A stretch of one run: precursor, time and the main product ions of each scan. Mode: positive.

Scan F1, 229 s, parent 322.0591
mass/charge = 67.054,73.009,79.053,80.048,81.032,85.028,97.028,99.024,102.966,103.973,104.962,108.042,109.028,111.025,123.080,126.053,127.038,145.048,157.015,163.059,265.103
INTENSITY = 7,10,8,7,3,24,13,4,100,23,11,15,7,38,4,16,26,16,4,3,4

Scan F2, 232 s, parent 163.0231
mass/charge = 61.009,70.995,72.002,73.010,74.009,86.989,91.051,103.925,104.982,105.046,119.900,120.900,121.897,131.046,137.909,160.940
INTENSITY = 6,6,6,85,4,6,4,4,9,4,100,4,11,4,15,15

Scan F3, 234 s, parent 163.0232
mass/charge = 70.995,72.002,73.010,74.012,80.947,86.989,102.966,104.982,119.900,120.898,121.895,137.911,160.939
INTENSITY = 10,9,100,4,8,7,9,4,86,3,8,11,4

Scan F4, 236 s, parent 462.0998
mass/charge = 126.023,127.028,181.995,185.098,226.135,228.989,236.043,241.068,242.072,243.065,255.083,256.091,257.070,280.147,281.152,282.106,285.054,287.063,288.064,296.124,297.130,303.049,314.135,345.100,359.039,377.070,418.112,420.107
INTENSITY = 6,5,7,21,5,4,5,100,18,9,14,19,12,30,6,22,5,5,6,12,4,5,5,7,6,11,25,5

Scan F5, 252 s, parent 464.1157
mass/charge = 126.023,167.063,185.097,186.100,187.094,217.069,226.136,227.138,228.132,237.050,253.045,266.167,282.107,296.124,314.135,315.139,316.139,379.087,420.125
INTENSITY = 3,10,100,13,3,8,69,11,4,10,4,12,6,4,21,9,3,11,5

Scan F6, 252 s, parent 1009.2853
mass/charge = 175.036,207.064,208.067,317.065,318.069,351.104,369.118,370.124,685.173,686.184
INTENSITY = 6,100,13,56,6,8,21,3,14,5

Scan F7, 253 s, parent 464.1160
mass/charge = 125.015,127.031,167.063,185.097,186.101,187.094,207.095,217.070,225.129,226.136,227.138,237.049,259.081,266.170,296.125,314.134,315.142,346.107,379.088,420.125
INTENSITY = 4,4,6,100,18,4,5,10,5,75,11,8,3,14,5,18,12,3,10,7

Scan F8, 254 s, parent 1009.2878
mass/charge = 175.041,177.054,207.064,208.067,209.066,317.063,318.063,351.110,369.115,370.121,685.180,686.198
INTENSITY = 5,7,100,16,4,66,11,12,15,4,15,6

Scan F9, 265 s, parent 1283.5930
mass/charge = 333.066,434.334,595.388,1281.556,1283.599
INTENSITY = 5,5,6,4,100

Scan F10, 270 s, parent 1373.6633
mass/charge = 85.027,115.073,127.037,129.053,145.048,147.064,163.059,167.105,255.084,255.210,273.095,273.220,274.223,309.117,310.120,325.113,417.335,418.338,435.274,471.167,579.389,580.391,581.334,725.448,741.448,887.503,888.503,1373.668
INTENSITY = 13,6,10,30,30,47,46,10,10,21,19,100,18,57,6,32,75,26,8,9,59,19,9,11,6,12,7,21

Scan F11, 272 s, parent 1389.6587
mass/charge = 85.027,97.026,115.075,127.037,145.048,163.058,167.105,255.209,273.220,274.225,289.091,325.112,326.116,399.325,417.335,418.339,419.340,435.273,436.280,487.163,579.389,580.395,581.400,741.444,742.443,743.450,1267.599,1268.599
INTENSITY = 7,6,6,9,44,71,7,22,86,18,14,88,15,9,61,22,5,30,11,5,100,31,7,39,20,4,6,5

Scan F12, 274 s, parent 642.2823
mass/charge = 85.027,127.037,135.116,145.048,161.130,197.078,255.212,256.215,261.030,263.060,273.219,279.040,285.259,321.049,325.160,353.091,363.058,381.067,399.325,423.082,480.189,543.126,552.250,552.753,585.133,586.140,633.270,642.282
INTENSITY = 19,13,9,23,15,12,72,12,10,18,10,13,9,9,8,20,16,9,14,31,14,10,45,21,100,18,9,50

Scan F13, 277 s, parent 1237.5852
mass/charge = 145.051,252.143,271.205,273.224,325.113,417.336,433.333,579.385,580.393,581.387,595.400,1087.562,1235.552,1237.586
INTENSITY = 6,4,4,5,5,8,4,4,5,3,7,4,5,100

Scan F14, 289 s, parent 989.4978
mass/charge = 85.027,115.075,127.037,145.047,147.116,159.030,167.106,189.038,231.047,249.060,253.193,255.209,256.212,271.206,273.220,274.225,285.255,397.309,399.322,417.336,521.278,665.386,683.327,825.421,827.442,828.450,987.475,989.501
INTENSITY = 7,8,30,21,7,11,10,9,20,23,23,100,27,6,24,8,7,16,18,17,7,7,27,7,25,23,6,55

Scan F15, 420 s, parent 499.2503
mass/charge = 86.095,104.105,123.040,124.998,184.072,185.075,209.076,237.109,258.109,267.120,313.273,478.331,496.338,497.337
INTENSITY = 4,20,3,6,100,9,4,4,4,4,6,3,13,8

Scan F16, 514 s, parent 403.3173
mass/charge = 81.069,99.043,111.041,123.042,123.078,135.113,137.054,165.049,171.141,181.081,197.076,211.094,263.124,275.160,347.178,403.319
INTENSITY = 6,7,6,11,6,5,11,6,7,7,8,7,5,4,5,100

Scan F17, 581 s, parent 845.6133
mass/charge = 184.072,263.235,337.272,350.267,397.366,659.598,660.601,661.604
INTENSITY = 55,5,5,5,4,100,43,12

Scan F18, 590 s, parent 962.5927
mass/charge = 123.040,123.079,137.056,195.098,197.077,209.078,211.092,237.110,251.122,253.110,267.122,283.110,295.150,311.149,383.196,425.208,441.206,513.232,533.251,545.248,563.270,681.345,682.350,683.365,684.368,799.535,800.533,962.594
INTENSITY = 3,1,2,2,2,1,2,2,1,1,1,1,1,2,2,1,1,1,1,1,1,10,4,5,2,2,1,100

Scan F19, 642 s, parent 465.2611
mass/charge = 97.064,106.064,109.099,113.058,123.040,123.080,123.114,124.083,134.069,179.067,181.083,195.097,209.077,210.101,211.107,212.112,223.094,237.109,251.123,254.151,277.138,293.134,303.150,309.126,407.186,408.192,409.194,465.263
INTENSITY = 6,10,7,5,14,5,8,6,8,5,7,6,7,32,23,10,5,9,6,20,6,5,11,6,11,15,7,100

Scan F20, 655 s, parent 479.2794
mass/charge = 91.053,97.065,106.063,109.100,119.059,123.041,123.079,134.070,171.081,179.067,180.076,181.085,193.081,199.074,207.095,209.104,224.118,225.124,226.131,235.129,237.108,254.152,303.149,374.221,421.203,422.207,423.212,479.281
INTENSITY = 10,5,6,5,5,9,7,6,4,4,5,10,6,4,4,4,31,26,10,5,6,12,6,9,8,18,6,100

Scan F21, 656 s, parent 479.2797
mass/charge = 91.053,97.064,106.065,119.059,123.040,123.079,134.070,181.085,195.097,197.077,207.097,209.105,210.100,224.117,225.124,226.131,235.131,237.108,251.124,254.153,303.151,317.158,334.129,374.221,421.201,422.209,423.213,479.280
INTENSITY = 9,4,6,7,8,5,4,9,5,5,5,4,5,36,24,9,4,5,4,16,5,5,5,8,11,19,7,100

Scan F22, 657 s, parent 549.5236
mass/charge = 95.084,109.100,111.115,113.058,123.040,123.079,123.113,137.056,137.095,137.132,151.149,181.083,193.083,195.098,197.077,209.078,211.093,223.092,237.106,251.122,279.119,291.156,293.134,293.172,295.118,311.143,531.514,547.512
INTENSITY = 57,64,35,35,100,94,43,75,47,45,75,36,45,43,71,36,63,46,45,44,36,45,35,35,37,35,71,69

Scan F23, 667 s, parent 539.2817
mass/charge = 113.058,123.041,123.080,137.057,137.095,163.071,179.066,179.104,181.083,193.084,195.095,197.078,207.097,209.077,223.092,237.106,265.104,267.121,279.120,281.294,282.279,283.118,283.281,295.113,295.152,299.304,537.265,539.283
INTENSITY = 11,34,23,17,18,16,17,18,32,16,13,14,16,23,14,23,16,11,15,18,100,11,20,15,20,21,17,12

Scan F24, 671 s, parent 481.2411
mass/charge = 91.053,97.064,109.099,121.063,123.040,123.079,124.086,137.055,137.096,164.078,165.052,179.065,181.083,193.082,195.098,209.074,221.116,223.092,224.117,225.123,237.108,251.127,254.155,277.142,295.148,309.127,422.212,479.279
INTENSITY = 12,14,12,11,36,18,11,19,13,11,14,14,33,23,15,17,17,14,30,25,35,15,14,16,15,12,11,100

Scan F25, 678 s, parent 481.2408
mass/charge = 95.086,97.065,123.041,123.080,124.086,179.068,181.082,193.083,195.099,197.079,209.078,223.093,224.117,225.123,235.130,237.109,251.123,253.103,254.156,267.120,283.113,293.134,295.150,351.176,421.212,422.210,479.279,481.242
INTENSITY = 17,17,38,29,18,22,22,24,19,19,27,19,25,29,19,59,17,20,18,20,15,16,34,21,15,17,100,17

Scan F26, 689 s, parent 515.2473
mass/charge = 97.063,99.041,109.063,113.060,121.062,121.099,123.041,123.079,137.055,137.095,164.079,165.053,179.067,181.080,195.099,197.077,209.079,211.094,217.105,223.094,237.110,251.088,251.122,255.118,267.119,271.113,295.153,311.143
INTENSITY = 29,22,25,21,16,23,100,33,32,16,16,24,18,31,35,33,47,29,20,36,57,22,41,20,33,16,22,19

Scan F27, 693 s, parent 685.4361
mass/charge = 123.040,137.055,179.065,181.082,193.082,195.099,197.078,209.077,223.093,237.108,251.124,253.104,255.119,267.117,283.117,295.150,311.149,323.146,325.159,329.158,341.156,351.174,369.152,381.187,385.185,397.183,683.362,685.436
INTENSITY = 4,3,2,2,2,1,2,3,2,3,2,2,2,1,1,3,1,3,1,2,2,1,1,2,1,1,1,100

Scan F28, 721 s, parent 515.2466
mass/charge = 123.040,123.079,137.056,139.075,165.051,179.066,181.083,182.087,193.080,195.096,197.079,209.078,211.090,217.103,223.096,235.129,237.111,239.088,251.124,253.103,253.140,255.120,267.118,269.135,283.113,295.153,325.125,325.160
INTENSITY = 100,27,39,14,19,26,32,12,17,24,38,35,12,15,27,17,44,19,14,23,12,16,20,15,22,22,12,15

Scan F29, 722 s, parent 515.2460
mass/charge = 97.063,121.062,123.040,123.079,124.046,137.056,139.072,151.073,179.067,179.103,181.083,183.061,193.084,195.098,197.078,207.099,209.077,217.102,223.094,237.107,238.111,251.121,255.117,267.119,295.149,311.147,325.162,515.253
INTENSITY = 12,14,100,20,15,51,17,13,19,23,33,19,16,17,44,14,30,17,16,47,15,26,16,18,12,20,13,12

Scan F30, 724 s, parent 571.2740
mass/charge = 123.040,137.056,165.086,177.089,181.081,193.082,195.098,197.079,209.079,211.092,223.094,235.130,237.108,239.123,251.127,255.120,265.105,267.120,295.151,297.134,309.130,309.165,311.145,313.160,323.142,325.159,327.139,329.156
INTENSITY = 100,77,22,24,48,21,33,44,66,22,28,34,59,23,40,28,22,33,37,22,23,30,37,21,31,22,29,29

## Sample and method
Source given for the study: food metagenome
Acquired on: maXis
Extract: ethanol
Method: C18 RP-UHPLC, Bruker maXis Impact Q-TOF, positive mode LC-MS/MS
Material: food and beverage
Dataset: Global Foodomics dataset 3500
